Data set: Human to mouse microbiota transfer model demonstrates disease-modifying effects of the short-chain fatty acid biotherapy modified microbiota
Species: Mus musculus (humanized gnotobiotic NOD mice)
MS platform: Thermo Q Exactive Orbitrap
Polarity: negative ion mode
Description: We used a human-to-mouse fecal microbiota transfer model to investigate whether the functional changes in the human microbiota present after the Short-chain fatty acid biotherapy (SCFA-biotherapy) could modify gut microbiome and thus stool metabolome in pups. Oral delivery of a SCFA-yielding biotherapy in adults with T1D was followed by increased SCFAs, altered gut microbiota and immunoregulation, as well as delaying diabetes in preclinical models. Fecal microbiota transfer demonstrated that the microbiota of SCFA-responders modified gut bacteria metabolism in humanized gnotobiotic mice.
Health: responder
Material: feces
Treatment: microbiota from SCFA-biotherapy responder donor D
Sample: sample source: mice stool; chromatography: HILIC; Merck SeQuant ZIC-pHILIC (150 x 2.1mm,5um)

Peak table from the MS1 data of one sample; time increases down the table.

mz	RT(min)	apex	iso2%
387.140	9.19	4.9e5	-
203.092	9.19	4.1e5	-
178.087	9.19	3.6e5	-
219.740	9.19	3.1e5	-
263.034	9.20	1.4e6	-
303.072	9.20	1.2e6	-
292.024	9.20	7.8e5	-
347.125	9.20	7.7e5	-
291.054	9.20	5.8e5	-
329.067	9.20	5.2e5	-
254.981	9.20	5.1e5	-
205.035	9.20	3.6e5	-
342.119	9.20	3.3e5	-
357.167	9.20	2.8e5	-
191.002	9.22	1.0e6	-
174.056	9.22	4.5e5	-
185.106	9.22	3.9e5	-
809.394	9.22	3.3e5	-
331.163	9.22	3.3e5	-
401.167	9.22	2.8e5	-
253.036	9.22	2.7e5	-
537.124	9.23	1.5e6	-
307.050	9.23	1.2e6	-
404.195	9.23	1.0e6	-
251.023	9.23	5.9e5	-
311.109	9.23	4.9e5	-
268.059	9.25	1.3e6	-
191.056	9.25	1.2e6	-
431.095	9.25	9.2e5	-
585.055	9.25	5.6e5	-
530.128	9.25	2.7e5	-
297.109	9.25	2.6e5	-
134.047	9.26	1.3e6	-
236.104	9.26	1.1e6	-
223.063	9.26	9.3e5	-
399.140	9.26	4.6e5	-
216.078	9.26	4.0e5	-
270.071	9.26	3.5e5	-
167.002	9.26	3.3e5	-
403.125	9.26	3.3e5	-
261.087	9.26	3.2e5	-
204.033	9.26	3.2e5	-
153.056	9.26	3.0e5	-
283.081	9.26	2.7e5	-
222.974	9.28	1.1e6	-
282.110	9.28	9.2e5	-
210.041	9.28	6.1e5	-
341.134	9.28	5.7e5	-
123.032	9.28	3.4e5	-
121.041	9.28	2.6e5	-
138.056	9.29	9.1e5	-
239.103	9.29	7.9e5	-
179.046	9.29	6.6e5	-
344.182	9.29	3.4e5	-
103.040	9.29	3.4e5	-
180.033	9.29	3.1e5	-
280.094	9.29	3.1e5	-
178.080	9.29	3.1e5	-
268.094	9.31	1.3e6	-
235.070	9.31	8.6e5	-
327.132	9.31	6.3e5	-
248.056	9.31	6.2e5	-
503.164	9.31	2.6e5	-
163.061	9.32	1.7e6	-
335.061	9.32	1.4e6	-
238.083	9.32	1.3e6	-
273.061	9.32	1.3e6	-
332.098	9.32	6.8e5	-
195.077	9.32	6.1e5	-
327.168	9.32	5.8e5	-
191.083	9.32	5.3e5	-
267.098	9.32	4.0e5	-
359.098	9.32	3.9e5	-
833.875	9.32	2.8e5	-
237.041	9.32	2.6e5	-
431.120	9.34	2.1e6	-
135.031	9.34	6.2e5	-
390.050	9.34	4.8e5	-
97.029	9.34	3.2e5	-
326.088	9.34	2.9e5	-
300.121	9.34	2.8e5	-
372.222	9.34	2.5e5	-
214.055	9.35	4.7e5	-
169.062	9.35	4.2e5	-
267.135	9.35	3.8e5	-
370.114	9.35	3.2e5	-
349.140	9.35	2.7e5	-
174.077	9.37	1.3e6	-
121.058	9.37	9.4e5	-
208.062	9.37	7.4e5	-
407.112	9.37	5.1e5	-
381.130	9.37	5.0e5	-
251.105	9.37	3.1e5	-
251.101	9.37	3.0e5	-
313.053	9.37	2.6e5	-
369.112	9.38	3.7e5	-
332.077	9.40	1.7e6	-
266.103	9.40	5.5e5	-
225.040	9.40	5.0e5	-
414.140	9.40	3.2e5	-
